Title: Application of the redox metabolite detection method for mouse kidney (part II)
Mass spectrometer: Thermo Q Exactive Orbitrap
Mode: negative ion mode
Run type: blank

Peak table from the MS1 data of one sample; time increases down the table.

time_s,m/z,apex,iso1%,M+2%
254,223.798,7.3e4,-,-
254,225.088,7.1e4,-,-
254,404.193,6.7e4,-,-
254,196.976,6.6e4,-,-
254,358.198,6.6e4,-,-
254,278.111,6.4e4,-,-
254,327.156,6.1e4,-,-
254,222.021,6.0e4,-,-
254,401.193,5.9e4,-,-
254,326.161,5.7e4,-,-
255,132.868,2.5e5,-,-
255,193.123,9.8e4,-,-
255,229.108,9.2e4,-,-
255,141.075,8.9e4,-,-
255,268.119,6.7e4,-,-
257,226.108,4.1e5,-,-
257,277.108,3.3e5,-,-
257,134.865,1.7e5,-,-
257,296.114,1.4e5,-,-
257,259.082,1.3e5,-,-
257,282.135,1.3e5,-,-
257,329.124,1.0e5,-,-
257,313.129,9.6e4,-,-
257,343.063,9.1e4,-,-
257,258.098,9.1e4,-,-
257,107.934,9.1e4,-,-
257,298.130,8.8e4,31,-
257,285.134,8.6e4,-,-
257,381.190,8.5e4,-,-
257,167.071,7.3e4,-,-
257,377.193,6.9e4,-,-
257,257.239,6.8e4,-,-
257,270.252,6.8e4,-,-
257,287.114,6.7e4,-,-
257,227.129,6.5e4,-,-
257,394.154,6.4e4,-,-
257,196.109,6.2e4,-,-
258,261.113,1.3e5,-,-
258,240.088,1.8e5,22,-
258,211.134,9.7e4,-,-
258,160.062,6.7e4,-,-
258,298.046,5.9e4,-,-
260,245.122,1.4e5,-,-
260,175.061,1.4e5,-,-
260,190.080,1.1e5,-,-
260,241.108,8.5e4,-,-
260,169.134,7.5e4,-,-
260,163.113,6.8e4,-,-
260,253.119,5.9e4,-,-
261,371.066,1.1e5,35,-
261,173.118,6.0e4,-,-
263,125.900,1.4e5,-,-
263,203.056,1.2e5,-,-
263,196.061,1.0e5,-,-
263,234.158,8.6e4,-,-
263,126.092,8.3e4,-,-
263,187.108,7.3e4,-,-
263,272.114,6.7e4,-,-
263,181.087,6.2e4,-,-
263,298.152,6.1e4,-,-
264,131.035,1.2e5,-,-
264,217.072,1.1e5,-,-
264,187.097,8.4e4,-,-
264,114.020,5.9e4,-,-
266,119.050,1.7e5,-,-
266,282.098,9.6e4,-,-
266,299.114,7.2e4,-,-
266,197.155,6.8e4,-,-
266,221.155,6.5e4,-,-
267,155.091,9.7e4,-,-
267,150.002,9.6e4,-,-
267,208.043,7.1e4,-,-
267,202.080,5.8e4,-,-
267,286.130,5.7e4,-,-
269,125.900,1.8e5,-,-
269,188.056,9.5e4,-,-
269,151.076,7.3e4,-,-
269,431.030,7.0e4,-,-
269,252.616,5.8e4,-,-
270,326.125,1.6e5,5,-
270,358.142,1.1e5,-,-
270,407.186,9.7e4,8,-
270,223.798,7.2e4,-,-
270,186.115,7.1e4,-,-
270,221.182,6.5e4,-,-
270,284.114,6.4e4,-,-
270,213.149,6.1e4,-,-
272,235.170,3.5e5,-,-
272,239.140,2.6e5,-,-
272,394.965,1.5e5,8,6
272,164.035,1.2e5,-,-
272,395.091,1.0e5,-,-
272,237.091,8.3e4,-,-
272,361.186,8.0e4,-,-
272,231.087,7.9e4,-,-
272,273.076,7.6e4,-,-
272,221.154,7.5e4,-,-
273,125.900,1.3e5,-,-
273,166.041,1.1e5,-,-
273,117.036,9.0e4,-,-
273,166.066,8.4e4,-,-
273,159.030,7.6e4,-,-
273,591.275,7.5e4,-,-
273,308.114,7.4e4,-,-
273,197.155,7.4e4,-,-
273,185.065,7.0e4,-,-
273,216.096,6.4e4,-,-
273,283.255,6.4e4,-,-
275,199.097,2.0e5,-,-
275,223.109,1.4e5,-,-
275,235.121,9.7e4,-,-
275,93.019,8.1e4,-,-
275,99.009,6.1e4,-,-
275,225.124,5.7e4,-,-
275,227.129,5.7e4,-,-
276,131.036,2.6e5,-,-
276,86.000,2.5e5,-,-
276,250.145,1.6e5,4,-
276,223.028,1.5e5,-,-
276,111.045,1.3e5,-,-
276,112.999,9.6e4,-,-
276,83.025,8.7e4,-,-
276,422.171,8.7e4,-,-
276,107.025,7.9e4,-,-
276,236.174,7.6e4,-,-
276,255.074,6.5e4,-,-
276,228.088,6.4e4,-,-
276,403.180,6.4e4,-,-
276,267.160,6.3e4,-,-
276,227.107,6.2e4,-,-
276,211.145,6.0e4,-,-
278,139.938,2.7e5,-,-
278,408.170,2.0e5,18,-
278,125.900,1.6e5,-,-
278,165.997,1.1e5,-,-
278,112.040,8.2e4,-,-
278,182.988,8.2e4,-,-
278,190.097,7.6e4,-,-
278,224.013,6.9e4,-,-
278,222.021,6.3e4,-,-
278,395.390,5.8e4,-,-
279,212.075,1.1e5,-,-
279,199.134,1.0e5,-,-
279,173.001,8.0e4,-,-
279,126.056,7.9e4,-,-
279,199.000,6.0e4,-,-
279,221.182,5.8e4,-,-
280,135.045,2.0e5,-,-
280,257.981,8.3e4,-,-
280,197.082,7.6e4,-,-
280,88.040,7.5e4,-,-
280,114.020,6.3e4,-,-
280,281.123,6.1e4,-,-
280,117.036,5.9e4,-,-
280,170.046,5.9e4,-,-
282,232.925,4.5e5,-,-
282,200.585,3.4e5,-,-
282,366.035,1.8e5,-,-
282,116.934,1.3e5,-,-
282,192.587,1.3e5,-,-
282,98.967,8.5e4,-,-
282,300.145,7.2e4,-,-
282,154.015,6.9e4,-,-
282,139.015,6.9e4,-,-
282,152.035,6.1e4,-,-
282,221.082,6.0e4,-,-
282,227.129,5.8e4,-,-
282,154.561,5.7e4,-,-
282,213.149,5.7e4,-,-
283,166.064,1.9e5,-,-
283,125.900,1.8e5,-,-
283,130.931,1.6e5,-,-
283,280.621,1.3e5,-,-
283,92.022,1.3e5,-,-
283,137.967,9.1e4,-,-
283,212.093,7.6e4,-,-
283,199.061,7.4e4,-,-
283,258.098,6.1e4,-,-
283,273.098,5.8e4,-,-
285,75.045,1.3e5,-,-
285,400.184,8.9e4,-,-
285,234.106,8.6e4,46,-
285,163.077,6.7e4,-,-
285,327.180,6.6e4,-,-
286,311.296,8.2e4,-,-
286,380.141,8.1e4,-,-
286,114.056,7.5e4,-,-
286,253.119,6.9e4,-,-
286,167.071,6.8e4,-,-
286,183.564,6.4e4,-,-
286,196.011,5.8e4,-,-
288,297.047,2.4e5,-,-
288,122.048,6.9e4,-,-
288,170.046,6.4e4,-,-
289,125.900,1.9e5,-,-
289,154.069,1.4e5,-,-
289,133.945,1.3e5,-,-
289,232.924,1.1e5,-,-
289,213.077,8.6e4,-,-
289,130.087,6.3e4,-,-
289,188.951,6.1e4,-,-
289,182.009,6.1e4,-,-
289,216.096,5.8e4,-,-
290,262.153,1.7e5,-,-
291,96.960,1.3e5,-,-
291,96.985,1.3e5,-,-
291,157.070,8.4e4,-,-
291,144.066,7.7e4,-,-
291,173.118,7.4e4,-,-
291,225.124,6.9e4,-,-
291,457.145,6.4e4,-,-
291,278.111,5.8e4,-,-
292,366.035,6.9e4,-,-
292,114.936,3.1e5,-,-
292,288.058,1.4e5,-,-
292,163.566,1.2e5,-,-
292,135.056,1.0e5,-,-
292,208.043,1.0e5,-,-
292,352.144,1.0e5,-,-
292,132.929,1.0e5,-,-
292,201.086,9.7e4,-,-
292,146.908,9.6e4,-,-
292,122.025,9.5e4,-,-
292,151.076,8.5e4,-,-
292,211.145,7.4e4,-,-
292,313.144,6.9e4,-,-
294,166.048,4.4e5,-,-
294,209.091,1.8e5,-,-
294,221.182,7.8e4,-,-
294,93.973,6.9e4,-,-
294,267.098,6.0e4,-,-
295,93.019,8.0e4,-,-
295,272.114,6.1e4,-,-
295,155.082,6.0e4,-,-
297,89.061,8.8e4,-,-
297,241.127,5.9e4,-,-
297,327.109,5.7e4,-,-
300,133.066,9.8e4,-,-
300,99.045,9.6e4,-,-
300,166.041,9.2e4,-,-
300,163.113,7.0e4,-,-
301,153.092,1.3e5,-,-
301,197.155,7.0e4,-,-
302,280.207,5.9e4,-,-
303,163.040,5.7e4,-,-
304,197.082,8.5e4,-,-
304,223.076,6.1e4,-,-
304,272.114,5.7e4,-,-
306,132.868,2.4e5,-,-
306,216.096,7.6e4,-,-
306,166.023,6.8e4,-,-
306,126.092,6.1e4,-,-
306,287.113,5.7e4,-,-
307,166.048,3.9e5,-,-
307,117.036,1.0e5,-,-
307,311.133,9.3e4,-,-
307,193.123,8.8e4,-,-
307,185.065,8.2e4,-,-
307,284.114,7.2e4,-,-
307,298.152,6.7e4,-,-
307,202.080,6.6e4,-,-
307,267.098,6.6e4,-,-
307,93.018,6.3e4,-,-
307,343.063,6.3e4,-,-
307,273.098,5.9e4,-,-
308,190.080,9.1e4,-,-
308,169.134,8.3e4,-,-
308,298.047,6.3e4,-,-
310,181.087,6.0e4,-,-
310,244.091,5.7e4,-,-
311,92.043,5.8e4,-,-
313,141.075,8.9e4,-,-
313,107.934,7.9e4,-,-
313,265.163,7.3e4,-,-
314,361.186,6.8e4,-,-
316,72.993,1.8e5,-,-
316,99.009,7.0e4,-,-
317,167.054,4.1e5,-,-
317,125.900,1.6e5,-,-
317,155.091,8.8e4,-,-
317,100.004,8.6e4,-,-
317,257.103,7.3e4,-,-
317,211.145,6.9e4,-,-
317,193.123,6.4e4,-,-
319,166.047,4.2e5,-,-
319,79.957,3.7e5,-,-
319,178.095,1.1e5,-,-
319,131.035,9.7e4,-,-
319,140.986,7.6e4,-,-
319,173.082,7.6e4,-,-
319,263.178,7.0e4,-,-
319,300.145,6.4e4,-,-
320,166.048,4.0e5,-,-
320,127.897,7.6e4,-,-
320,377.193,6.8e4,-,-
320,221.800,6.7e4,-,-
320,201.040,6.1e4,-,-
323,213.077,9.2e4,-,-
323,225.149,8.8e4,-,-
323,167.071,8.5e4,-,-
323,313.078,8.2e4,-,-
323,186.115,7.9e4,-,-
323,221.182,6.7e4,-,-
325,139.938,3.4e5,-,-
325,86.000,1.6e5,-,-
325,96.960,1.1e5,-,-
325,197.118,8.4e4,-,-
325,88.040,7.9e4,-,-
325,112.999,7.3e4,-,-
325,247.061,7.0e4,-,-
325,231.087,6.1e4,-,-
325,267.098,6.0e4,-,-
325,283.256,5.9e4,-,-
326,213.186,3.2e5,-,-
326,132.929,1.2e5,-,-
326,146.025,1.2e5,-,-
326,98.025,1.1e5,-,-
326,152.072,1.0e5,-,-
326,199.134,1.0e5,-,-
326,255.074,9.2e4,-,-
326,141.938,8.8e4,-,-
326,234.158,7.7e4,-,-
326,102.059,6.9e4,-,-
326,309.122,6.1e4,-,-
326,334.225,5.8e4,-,-
326,110.025,5.8e4,-,-
328,379.138,3.6e5,-,-
328,144.975,2.5e5,-,-
328,312.172,2.3e5,-,-
328,179.989,2.2e5,-,-
328,122.968,1.5e5,-,-
328,266.010,1.3e5,-,-
328,223.134,1.3e5,-,-
328,170.574,1.3e5,-,-
328,220.147,1.3e5,-,-
328,133.945,1.2e5,-,-
328,250.153,1.2e5,-,-
328,239.103,1.2e5,-,-
328,112.040,1.1e5,-,-
328,224.013,8.8e4,-,-
328,99.045,8.5e4,-,-
328,314.030,7.5e4,-,-
328,490.411,7.1e4,-,-
328,312.011,6.8e4,-,-
328,224.877,6.6e4,-,-
328,313.164,6.5e4,-,-
328,236.078,6.4e4,-,-
329,280.621,9.4e4,52,-
329,120.548,4.4e5,-,-
329,114.936,3.3e5,-,-
329,256.086,2.2e5,-,-
329,367.358,1.5e5,-,-
329,137.024,1.2e5,-,-
329,379.148,9.4e4,-,-
329,159.103,8.7e4,-,-
329,83.025,8.5e4,-,-
329,423.164,8.1e4,-,-
329,634.254,7.8e4,-,-
329,222.021,6.3e4,-,-
329,295.264,6.3e4,-,-
329,283.257,6.1e4,-,-
331,267.233,3.4e5,21,-
331,192.070,2.8e5,-,-
331,205.160,2.6e5,-,-
331,145.123,2.6e5,-,-
331,225.186,1.8e5,-,-
331,125.900,1.7e5,-,-
331,116.934,1.6e5,-,-
331,270.101,1.6e5,-,-
331,96.985,1.3e5,-,-
331,190.080,9.6e4,-,-
331,234.106,8.9e4,-,-
331,188.951,8.8e4,-,-
331,251.165,8.0e4,-,-
331,284.114,7.2e4,-,-
331,162.894,6.9e4,-,-
331,307.264,6.2e4,-,-
331,121.040,6.2e4,-,-
331,162.982,6.2e4,-,-
331,244.090,6.0e4,-,-
332,288.058,2.0e5,-,-
332,225.149,7.7e4,-,-
332,359.132,4.4e5,-,-
332,254.220,3.8e5,-,-
332,297.153,3.6e5,-,-
332,185.155,2.7e5,-,-
332,93.001,2.5e5,-,-
332,210.075,2.2e5,-,-
332,172.992,2.1e5,-,-
332,239.202,1.9e5,-,-
332,167.051,1.5e5,-,-
332,194.082,1.5e5,-,-
332,422.172,1.5e5,-,-
332,356.102,1.5e5,-,-
332,266.151,1.5e5,-,-
332,154.069,1.4e5,-,-
332,232.925,1.3e5,-,-
332,244.985,1.3e5,-,-
332,588.230,1.3e5,-,-
332,309.280,1.2e5,-,-
